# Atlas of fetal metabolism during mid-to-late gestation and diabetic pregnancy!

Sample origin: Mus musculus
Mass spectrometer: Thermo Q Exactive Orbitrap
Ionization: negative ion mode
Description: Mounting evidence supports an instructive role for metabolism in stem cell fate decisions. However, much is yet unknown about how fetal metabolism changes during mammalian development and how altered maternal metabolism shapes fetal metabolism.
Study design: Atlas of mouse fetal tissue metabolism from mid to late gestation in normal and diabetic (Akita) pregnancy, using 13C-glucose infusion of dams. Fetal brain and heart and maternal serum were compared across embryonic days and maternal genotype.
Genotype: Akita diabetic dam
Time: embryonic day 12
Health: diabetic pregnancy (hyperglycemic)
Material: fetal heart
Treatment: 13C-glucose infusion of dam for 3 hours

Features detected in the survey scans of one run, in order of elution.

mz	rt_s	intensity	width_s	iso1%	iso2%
187.9867	496	2.5e4	16	-	-
208.0453	496	2.5e4	29	-	-
237.0396	496	2.4e4	16	-	-
221.0658	496	2.1e4	29	-	-
129.0017	496	1.8e4	29	-	-
129.0129	496	1.6e4	19	-	-
122.0233	499	2.1e5	48	-	-
165.0391	499	1.8e5	48	-	-
280.1030	499	1.1e5	19	-	-
274.1038	499	1.0e5	19	-	-
190.0131	499	7.4e4	29	-	-
83.0124	499	4.7e4	39	-	-
533.1339	499	4.5e4	19	-	-
428.0251	499	4.4e4	16	-	-
304.0601	499	4.0e4	23	-	-
278.5278	499	3.8e4	16	-	-
149.0326	499	3.7e4	42	-	-
192.9870	499	3.6e4	13	-	-
337.0404	499	2.6e4	19	-	-
402.1062	499	1.9e4	13	-	-
209.0626	499	1.8e4	16	-	-
107.9327	499	1.7e4	200	-	-
342.1114	499	1.6e4	19	-	-
381.0430	503	2.2e5	16	-	-
273.0010	503	1.6e5	16	-	-
203.0661	503	6.1e4	26	-	-
224.0226	503	5.6e4	22	-	-
355.0510	503	3.7e4	19	-	-
152.9791	503	3.6e4	22	-	-
366.0416	503	3.4e4	13	-	-
365.0482	503	2.9e4	19	-	-
551.1448	503	2.6e4	19	-	-
191.0112	503	2.6e4	13	-	-
293.0121	503	1.7e4	13	-	-
291.0116	506	1.7e5	16	-	-
229.0821	506	5.9e4	26	-	-
119.0239	506	5.7e4	10	-	-
393.0934	506	4.5e4	19	-	-
405.0091	506	4.5e4	13	-	-
190.9914	506	3.6e4	19	-	-
213.0005	506	3.0e4	22	-	-
182.9738	506	3.0e4	96	-	-
337.0548	506	2.7e4	13	-	-
552.1438	506	2.0e4	13	-	-
789.1380	506	1.6e4	16	-	-
250.1440	506	1.6e4	165	-	-
77.0130	506	1.4e4	29	-	-
421.0379	506	1.2e4	19	-	-
258.0376	509	1.4e5	23	-	-
99.0073	509	9.7e4	55	-	-
515.0538	509	9.5e4	19	-	-
533.0645	509	9.0e4	19	-	-
120.9794	509	7.8e4	16	-	-
443.0452	509	6.4e4	16	-	-
112.0389	509	6.3e4	61	-	-
248.0403	509	6.2e4	32	-	-
534.0631	509	6.0e4	16	-	-
421.1151	509	5.8e4	19	-	-
222.0069	509	4.8e4	19	-	-
313.0433	509	4.4e4	19	-	-
210.0616	509	3.3e4	16	-	-
345.0095	509	3.0e4	16	-	-
326.0376	509	2.7e4	19	-	-
315.0494	509	2.5e4	23	-	-
424.0361	509	2.2e4	13	-	-
270.0727	509	2.0e4	22	-	-
443.0969	509	1.6e4	13	-	-
288.9960	509	1.6e4	19	-	-
307.0065	509	1.5e4	16	-	-
224.9981	509	1.4e4	275	-	-
176.9346	509	1.3e4	16	-	-
121.0428	509	1.1e4	32	-	-
448.1117	512	1.6e5	26	19	-
628.0548	512	1.6e5	19	27	14
611.0888	512	1.3e5	19	-	-
817.1086	512	1.3e5	16	33	-
364.0268	512	1.2e5	16	-	-
382.0372	512	9.9e4	16	-	-
182.9367	512	9.2e4	26	-	-
178.0336	512	8.4e4	19	-	-
207.0136	512	8.3e4	32	-	-
839.0899	512	7.2e4	16	-	-
171.0399	512	6.2e4	19	-	-
130.0607	512	5.5e4	19	-	-
305.5427	512	5.5e4	19	-	-
508.0597	512	4.9e4	13	53	-
272.0024	512	3.8e4	19	-	-
493.0253	512	3.7e4	13	-	-
147.0097	512	3.6e4	23	-	-
397.0378	512	3.2e4	13	-	-
486.0303	512	3.1e4	13	-	-
616.1477	512	3.1e4	16	-	-
189.0503	512	3.1e4	23	-	-
243.0866	512	2.9e4	35	-	-
190.0172	512	2.6e4	26	-	-
259.9838	512	2.3e4	26	-	-
265.9855	512	2.0e4	13	-	-
308.0043	512	2.0e4	16	-	-
306.0658	512	1.9e4	13	-	-
96.9582	512	1.7e4	22	-	-
166.0648	512	1.6e4	593	-	-
171.9994	515	1.5e5	19	-	-
260.9928	515	1.2e5	19	-	-
149.0352	515	1.1e5	22	17	-
338.9877	515	7.0e4	13	-	-
273.0375	515	4.8e4	22	-	-
253.0495	515	4.4e4	29	-	-
182.9499	515	3.0e4	51	-	-
513.1314	515	3.0e4	16	-	-
385.0613	515	1.9e4	13	-	-
246.9673	515	1.6e4	13	-	-
286.0326	515	1.5e4	16	-	-
113.0342	515	1.2e4	36	-	-
243.0266	519	2.2e5	19	-	-
373.0283	519	7.5e4	16	-	-
120.0279	519	4.1e4	19	-	-
117.0314	519	3.9e4	22	-	-
129.9917	519	3.6e4	19	-	-
117.0135	519	2.6e4	16	-	-
279.0868	519	2.4e4	19	-	-
179.0338	519	2.3e4	22	-	-
398.1291	522	2.1e5	26	16	-
177.0392	522	1.9e5	23	-	-
351.0465	522	1.3e5	16	-	-
769.0732	522	5.6e4	16	-	-
492.0652	522	4.8e4	13	-	-
310.0090	522	4.6e4	16	-	-
464.0461	522	3.5e4	13	-	-
461.0235	522	1.5e4	16	-	-
147.0197	525	2.2e5	13	-	-
239.0334	525	1.3e5	19	-	-
120.0189	525	8.6e4	23	-	-
179.9961	525	6.7e4	23	-	-
140.0161	525	5.8e4	23	-	-
233.0770	525	5.7e4	38	-	-
376.1173	525	5.4e4	16	-	-
223.0448	525	5.0e4	23	-	-
539.1476	525	4.7e4	16	-	-
219.9771	525	4.6e4	26	-	-
260.0881	525	4.4e4	23	-	-
172.0239	525	3.8e4	42	-	-
140.0149	525	3.7e4	23	-	-
136.9900	525	3.1e4	26	-	-
140.0336	525	2.8e4	20	-	-
280.0125	525	2.6e4	58	-	-
138.9788	525	2.3e4	23	-	-
303.0499	525	2.0e4	20	-	-
182.9981	525	2.0e4	20	-	-
276.0828	525	1.8e4	13	-	-
140.0023	525	1.4e4	19	-	-
219.0501	525	1.3e4	13	-	-
139.0215	525	1.2e4	29	-	-
444.0307	528	2.1e5	20	-	-
264.0354	528	1.5e5	20	-	-
422.0490	528	1.3e5	16	-	-
160.0237	528	1.1e5	20	-	-
585.0504	528	6.1e4	16	-	-
563.0671	528	5.1e4	13	-	-
167.9959	528	4.4e4	19	-	-
340.9964	528	4.0e4	20	-	-
323.0768	528	3.8e4	30	-	-
123.0185	528	3.8e4	26	-	-
141.0075	528	3.8e4	23	-	-
492.1168	528	3.8e4	20	-	-
179.0086	528	3.4e4	23	-	-
318.9768	528	3.3e4	20	-	-
295.0801	528	3.2e4	20	-	-
249.0145	528	3.1e4	26	-	-
201.0507	528	2.7e4	16	-	-
241.9592	528	2.4e4	20	-	-
350.0486	528	2.0e4	16	-	-
464.0953	528	1.8e4	13	-	-
177.9663	528	1.8e4	23	-	-
163.0138	528	1.7e4	19	-	-
246.0247	528	1.7e4	43	-	-
103.0134	528	1.5e4	16	-	-
94.0283	528	1.3e4	20	-	-
351.0986	531	1.9e5	30	12	-
347.0387	531	1.7e5	20	22	11
102.0263	531	1.5e5	20	-	-
219.0611	531	1.5e5	20	-	-
208.0239	531	1.1e5	23	-	-
237.9878	531	1.0e5	30	-	-
180.0031	531	8.4e4	26	-	-
140.0276	531	7.8e4	26	-	-
161.0077	531	7.5e4	30	-	-
266.0875	531	7.1e4	23	-	-
466.0129	531	7.0e4	20	-	-
274.1402	531	6.5e4	30	-	-
324.9938	531	6.4e4	23	-	-
195.9682	531	5.2e4	30	-	-
103.0297	531	4.9e4	20	-	-
622.0673	531	4.6e4	20	-	-
167.0085	531	4.3e4	26	-	-
263.9414	531	3.8e4	23	-	-
407.1061	531	3.5e4	16	-	-
164.0339	531	3.3e4	26	-	-
329.0544	531	3.2e4	33	-	-
246.0722	531	3.2e4	23	-	-
346.9757	531	3.1e4	27	-	-
400.9884	531	2.9e4	30	-	-
232.0208	531	2.9e4	20	-	-
237.0396	531	2.8e4	13	-	-
139.9873	531	2.8e4	23	-	-
318.9859	531	2.7e4	20	-	-
607.0320	531	2.7e4	16	-	-
488.0575	531	2.7e4	13	-	-
196.0238	531	2.6e4	36	-	-
308.0144	531	2.4e4	13	-	-
224.0190	531	2.4e4	23	-	-
281.9518	531	2.1e4	27	-	-
341.0381	531	2.1e4	37	-	-
379.0065	531	1.9e4	13	-	-
487.9956	531	1.6e4	13	-	-
331.0710	531	1.4e4	40	-	-
234.0277	531	1.3e4	13	-	-
194.9957	535	9.8e4	23	-	-
201.9851	535	9.7e4	33	-	-
223.9931	535	8.2e4	30	-	-
139.9918	535	6.9e4	30	-	-
209.0194	535	6.9e4	20	-	-
217.9880	535	5.3e4	27	-	-
370.0299	535	3.7e4	20	-	-
179.9904	535	3.6e4	30	-	-
463.0625	535	3.5e4	17	-	-
182.9458	535	3.2e4	95	-	-
514.0995	535	3.2e4	23	-	-
313.0340	535	2.7e4	101	-	-
373.0803	535	2.5e4	23	-	-
219.9833	535	2.1e4	23	-	-
170.0810	535	1.5e4	598	-	-
392.0121	535	1.5e4	13	-	-
295.9657	535	1.2e4	13	-	-
201.0758	535	1.1e4	13	-	-
322.0436	538	2.1e5	20	11	-
136.0223	538	9.1e4	10	-	-
182.9350	538	8.8e4	20	-	-
182.9874	538	6.9e4	61	-	-
408.1071	538	4.8e4	17	-	-
259.9699	538	4.8e4	36	-	-
167.0006	538	4.4e4	17	-	-
267.9574	538	4.3e4	34	-	-
130.9972	538	4.3e4	23	-	-
197.0113	538	3.9e4	23	-	-
138.9900	538	3.4e4	17	-	-
235.9610	538	2.7e4	30	-	-
205.0341	538	2.6e4	59	-	-
225.0065	538	2.5e4	27	-	-
140.0307	538	2.4e4	20	-	-
210.9856	538	2.1e4	27	-	-
644.1792	538	1.9e4	20	-	-
297.0104	538	1.1e4	24	-	-
320.0742	542	1.5e5	17	-	-
503.1602	542	9.0e4	30	18	-
132.9951	542	8.6e4	20	-	-
695.2003	542	5.1e4	17	-	-
400.0401	542	5.1e4	27	-	-
336.0704	542	5.0e4	31	-	-
260.1240	542	2.9e4	13	-	-
347.0959	542	2.1e4	17	-	-
346.0916	542	1.9e4	17	-	-
417.1869	542	1.8e4	13	-	-
188.0918	542	1.2e4	95	-	-
387.1164	545	1.2e5	20	-	-
342.0560	545	1.1e5	17	-	-
610.1640	545	1.1e5	17	23	-
364.0654	545	8.9e4	24	-	-
133.0065	545	6.8e4	20	-	-
364.0382	545	4.2e4	17	-	-
349.1606	545	4.2e4	17	-	-
277.0322	545	3.7e4	20	-	-
245.1022	545	3.6e4	20	-	-
242.0508	545	3.5e4	17	-	-
122.9055	545	3.4e4	41	-	-
182.9296	545	3.1e4	98	-	-
560.1384	545	2.8e4	17	-	-
283.0286	545	2.8e4	13	-	-
228.0481	545	2.5e4	17	-	-
185.0749	545	2.3e4	20	-	-
215.0316	545	2.2e4	13	-	-
261.0373	545	2.0e4	13	-	-
304.5785	545	1.6e4	17	-	-
176.0428	545	1.4e4	27	-	-
133.0304	549	1.6e5	20	-	-
133.0076	549	1.5e5	20	-	-
359.1186	549	9.9e4	17	-	-
201.0368	549	9.2e4	20	-	-
133.0536	549	9.1e4	17	-	-
140.9160	549	8.5e4	37	-	-
467.0330	549	6.7e4	20	-	-
263.0376	549	6.6e4	20	-	-
241.0295	549	3.8e4	17	-	-
235.0127	549	3.7e4	20	-	-
165.0098	549	3.6e4	20	-	-
422.0224	549	3.5e4	20	-	-
236.9871	549	3.5e4	27	-	-
222.0609	549	3.5e4	20	-	-
219.0350	549	2.8e4	14	-	-
105.0179	549	2.6e4	120	-	-
133.0213	549	2.6e4	20	-	-
72.9916	549	2.4e4	41	-	-
296.0149	549	2.3e4	14	-	-
245.0272	549	2.1e4	17	-	-
135.0372	549	1.7e4	20	-	-
285.0195	549	1.7e4	14	-	-
115.0164	549	1.5e4	17	-	-
77.0131	549	1.2e4	226	-	-
210.0795	549	9.9e3	37	-	-
265.0419	552	1.9e5	27	-	-
262.0318	552	1.4e5	27	-	-
71.0124	552	1.1e5	24	-	-
182.9956	552	9.1e4	40	-	-
198.0032	552	8.4e4	34	-	-
154.9945	552	5.6e4	20	-	-
205.0243	552	3.5e4	24	-	-
118.0128	552	3.3e4	20	-	-
299.0140	552	2.9e4	20	-	-
165.0467	552	2.6e4	13	-	-
194.9877	552	2.5e4	17	-	-
190.9714	552	2.3e4	27	-	-
121.0134	552	1.9e4	99	-	-
470.1086	552	1.9e4	14	-	-
132.9718	555	7.6e4	13	-	-
133.0281	555	7.4e4	27	-	-
293.0457	555	5.7e4	20	30	-
137.0231	555	5.5e4	41	-	-
133.9990	555	3.8e4	20	-	-
82.0046	555	3.6e4	20	-	-
162.0182	555	3.3e4	24	-	-
211.0324	555	3.2e4	13	-	-
229.0708	555	3.2e4	20	-	-
414.0967	555	2.8e4	34	-	-
308.0981	555	2.2e4	13	-	-
159.1014	555	1.1e4	34	-	-
72.0076	555	1.0e4	34	-	-
168.9894	559	1.5e5	21	-	-
292.0424	559	9.5e4	20	-	-
200.9852	559	8.5e4	24	-	-
146.0080	559	6.9e4	20	-	-
165.0422	559	6.0e4	20	19	-
406.0914	559	3.8e4	17	-	-
164.9935	559	3.7e4	27	-	-
171.9993	559	3.1e4	24	-	-
165.0281	559	2.5e4	31	-	-
258.0375	559	2.0e4	27	-	-
121.0429	559	1.5e4	24	-	-
289.1147	562	8.1e4	17	-	-
137.9803	562	4.6e4	31	-	-
276.9699	562	3.5e4	31	-	-
184.9866	562	2.7e4	95	-	-
88.0026	562	1.5e4	588	-	-
113.0342	562	1.1e4	526	-	-
112.9978	562	1.1e4	89	-	-
258.9771	565	1.9e5	20	-	-
228.9956	565	1.1e5	27	-	-
128.9839	565	6.3e4	20	-	-
307.1504	565	4.3e4	24	25	-
135.0462	565	3.5e4	17	-	-
157.0103	565	3.2e4	27	-	-
593.0485	565	3.0e4	20	-	-
285.0296	565	2.6e4	17	-	-
250.9778	565	2.3e4	27	-	-
190.9505	565	1.7e4	14	-	-
374.0752	565	1.6e4	14	-	-
326.9725	565	1.5e4	24	-	-
440.0831	565	1.5e4	27	-	-
190.0132	565	1.3e4	47	-	-
199.1329	565	9.5e3	58	-	-
587.0286	569	1.5e5	20	32	23
282.0196	569	1.0e5	20	40	-
570.0625	569	9.2e4	20	-	-
665.2129	569	8.2e4	27	28	-
183.0032	569	7.1e4	20	-	-
361.0073	569	5.8e4	14	-	-
772.2170	569	5.3e4	20	-	-
415.0354	569	4.3e4	14	-	-
590.0388	569	3.5e4	20	-	-
609.0109	569	3.4e4	17	-	-
283.5244	569	2.8e4	17	-	-
283.0227	569	2.7e4	17	-	-
252.0179	569	2.6e4	24	-	-
364.0813	569	2.5e4	17	-	-
685.0049	569	2.1e4	17	-	-
425.9956	569	1.9e4	14	-	-
335.1567	569	1.9e4	17	-	-
418.1021	569	1.9e4	14	-	-
228.9834	569	1.2e4	20	-	-
233.0195	569	8.9e3	24	-	-
112.0026	569	8.4e3	27	-	-
217.9730	572	1.3e5	20	-	-
139.0135	572	1.2e5	20	-	-
425.0795	572	9.1e4	20	17	-
183.0280	572	5.1e4	38	-	-
407.0790	572	3.1e4	17	-	-
176.0187	572	3.1e4	17	-	-
241.0110	572	3.0e4	20	-	-
213.0063	572	2.8e4	24	-	-
265.0709	572	2.8e4	20	-	-
257.9658	572	2.2e4	20	-	-
126.0018	572	2.2e4	27	-	-
